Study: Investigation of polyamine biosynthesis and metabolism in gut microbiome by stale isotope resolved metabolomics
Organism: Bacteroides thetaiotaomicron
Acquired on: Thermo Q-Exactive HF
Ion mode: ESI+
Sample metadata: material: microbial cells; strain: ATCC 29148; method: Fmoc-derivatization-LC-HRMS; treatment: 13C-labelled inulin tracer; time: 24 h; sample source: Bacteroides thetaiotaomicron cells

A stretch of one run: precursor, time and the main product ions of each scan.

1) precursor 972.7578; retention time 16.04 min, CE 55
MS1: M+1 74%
strong (>30%): 327.0782 383.1408 439.2034
medium (5-30%): 147.1168 251.0469 304.8719 328.0815 495.2667
weak (<5%): 91.0549 231.0240 233.0367 384.1450 440.2070 496.2702

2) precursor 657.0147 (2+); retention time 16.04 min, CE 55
strong (>30%): 95.0862 109.1016 145.0611 146.9740 164.9846 174.9905 178.0782 179.0861 181.0262 189.0056 295.1353
medium (5-30%): 203.0214 879.8376 963.5576

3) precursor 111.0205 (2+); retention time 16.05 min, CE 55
strong (>30%): 68.0502 69.0455 70.0659 88.0048 97.0101 99.5128 115.9644 203.9573 203.9688
medium (5-30%): 77.8218 83.0609 89.0027 116.9722 175.1044

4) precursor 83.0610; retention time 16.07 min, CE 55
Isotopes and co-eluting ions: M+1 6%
strong (>30%): 56.0503 83.0610

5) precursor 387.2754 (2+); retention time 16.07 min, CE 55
strong (>30%): 57.0707 67.0550 71.0863 81.0704 85.1019 95.0861 164.9849 166.9850 208.9959 304.8737
medium (5-30%): 146.9740 174.9904 189.0062 357.2089

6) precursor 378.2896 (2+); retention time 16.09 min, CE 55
strong (>30%): 56.9657 57.0707 65.9811 69.0706 112.0285 131.0022 149.0125 179.0853 209.2847 284.9270 317.0210 341.2358 353.4865 359.2467

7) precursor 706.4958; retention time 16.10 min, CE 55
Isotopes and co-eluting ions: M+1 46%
strong (>30%): 327.0783 383.1409
medium (5-30%): 57.0707 251.0470 328.0819 439.2036 495.2667
weak (<5%): 91.0549 147.1171 153.0704 233.0365 340.3581 384.1444 440.2075

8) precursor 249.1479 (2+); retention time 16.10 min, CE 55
strong (>30%): 67.0550 81.0706 95.0861 109.1017
medium (5-30%): 55.0551 57.0707 69.0707 83.0862 115.9647 116.9723 164.9850 166.9849 209.2161 304.8733

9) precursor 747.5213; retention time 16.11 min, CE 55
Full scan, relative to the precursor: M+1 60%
strong (>30%): 85.0767
medium (5-30%): 57.0708 68.0503 304.8742 327.0784 383.1411 439.2036
weak (<5%): 67.0550 83.0611 84.9119 95.0861 179.0858 251.0471 328.0802

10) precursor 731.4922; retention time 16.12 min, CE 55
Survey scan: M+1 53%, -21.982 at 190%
strong (>30%): 69.0455
medium (5-30%): 163.1118
weak (<5%): 57.0708 69.0707 70.0659 81.0705 95.0859 178.0779 179.0857 327.0782

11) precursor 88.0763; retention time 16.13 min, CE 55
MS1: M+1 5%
strong (>30%): 88.0763
medium (5-30%): 70.0659
weak (<5%): 51.0020 68.8994 77.9744 84.8683 85.0627

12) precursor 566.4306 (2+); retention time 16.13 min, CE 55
strong (>30%): 81.0705 95.0861 164.9847 166.9850 174.9904 189.0060 208.9959 282.2792 310.3106
medium (5-30%): 83.0863 85.1018 109.1016 146.9743 433.2468

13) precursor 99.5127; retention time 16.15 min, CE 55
strong (>30%): 58.0296 69.0343 82.0658
medium (5-30%): 56.0503 57.0456 57.9356 70.0660 71.0499
weak (<5%): 58.0659 60.0345 66.0411 66.0984 72.0451

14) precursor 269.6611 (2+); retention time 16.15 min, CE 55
strong (>30%): 57.0707 67.0551 71.0862 81.0705 95.0862 116.9722 139.0027 158.9827 166.9851 190.0011 205.9951 304.8644
medium (5-30%): 80.6352 115.9643

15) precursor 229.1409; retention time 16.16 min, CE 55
strong (>30%): 54.0326 55.0550 67.0549 69.0706 81.0705 95.0862 110.0718 135.0662 149.0821 161.0827 188.0931 227.0854

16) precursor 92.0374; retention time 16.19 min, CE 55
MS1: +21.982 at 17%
strong (>30%): 52.0191 59.9311 89.0025
medium (5-30%): 65.0394 70.9130 78.8836

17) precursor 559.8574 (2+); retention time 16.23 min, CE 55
strong (>30%): 81.0705 95.0861 107.0861 109.1016 147.1170 179.0863 209.2453 327.0791 420.1011 460.1323 552.1934 592.2258 648.2932 888.3557

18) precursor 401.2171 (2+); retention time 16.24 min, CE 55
strong (>30%): 57.0707 139.0391 147.1172 191.1433 202.1409 208.0398 248.0709 304.8805 403.2047 459.2652
medium (5-30%): 116.0710 271.1099 291.0777 304.8587

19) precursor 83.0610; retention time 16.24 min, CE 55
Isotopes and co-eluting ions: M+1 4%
strong (>30%): 56.0503 83.0610

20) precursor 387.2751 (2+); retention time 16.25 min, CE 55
strong (>30%): 57.0707 71.0862 95.0860 146.9741 164.9846 165.0702 166.9848 189.0056 203.2790 304.8613 304.8811
medium (5-30%): 65.8765 81.0706 181.0657

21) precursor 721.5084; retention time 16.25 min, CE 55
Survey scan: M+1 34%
strong (>30%): 58.0660 59.0612
medium (5-30%): 60.0564 60.0816 327.0782 383.1407
weak (<5%): 57.0707

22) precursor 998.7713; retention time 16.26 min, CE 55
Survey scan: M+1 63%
strong (>30%): 327.0782 383.1408 439.2036
medium (5-30%): 251.0470 328.0816 495.2664
weak (<5%): 91.0547 147.1168 233.0363 304.8717 384.1440 440.2074

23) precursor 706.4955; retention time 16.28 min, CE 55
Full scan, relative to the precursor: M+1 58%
strong (>30%): 327.0782 383.1408
medium (5-30%): 57.0707 147.1171 202.1461 251.0470 328.0815 439.2036 495.2663
weak (<5%): 91.0548 153.0700 233.0363 340.3576 384.1447

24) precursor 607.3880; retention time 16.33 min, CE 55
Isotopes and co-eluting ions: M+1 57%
strong (>30%): 327.0782
medium (5-30%): 57.0707 91.0548 233.0365 251.0468 328.0814 383.1407 439.2036
weak (<5%): 147.1170 153.0700 384.1448

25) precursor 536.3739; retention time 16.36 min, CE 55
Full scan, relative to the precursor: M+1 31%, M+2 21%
strong (>30%): 178.0777 179.0858 282.2790
medium (5-30%): 51.0291 67.0551 89.0785 91.0579 95.0860 180.0891 266.9993 299.0623 425.6805 445.1701 509.9817

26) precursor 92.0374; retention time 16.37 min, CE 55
strong (>30%): 52.0191 89.0025
medium (5-30%): 59.9310 65.0394

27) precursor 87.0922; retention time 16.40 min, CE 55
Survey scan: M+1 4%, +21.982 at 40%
strong (>30%): 70.0659 87.0923
medium (5-30%): 65.9357 66.0013 81.0822

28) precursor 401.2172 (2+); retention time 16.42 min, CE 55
strong (>30%): 57.0707 147.1170 191.1432 204.3000 208.0394 230.0608 248.0711 271.1098 304.8730 403.2035 459.2667
medium (5-30%): 262.0494 291.0784 404.2071

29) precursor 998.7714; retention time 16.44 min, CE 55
strong (>30%): 327.0783 383.1409 439.2037
medium (5-30%): 251.0470 328.0816 495.2664
weak (<5%): 91.0548 147.1171 233.0363 304.8714 384.1444 440.2061

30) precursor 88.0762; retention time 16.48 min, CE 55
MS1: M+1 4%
strong (>30%): 88.0763
weak (<5%): 70.0659 71.8941
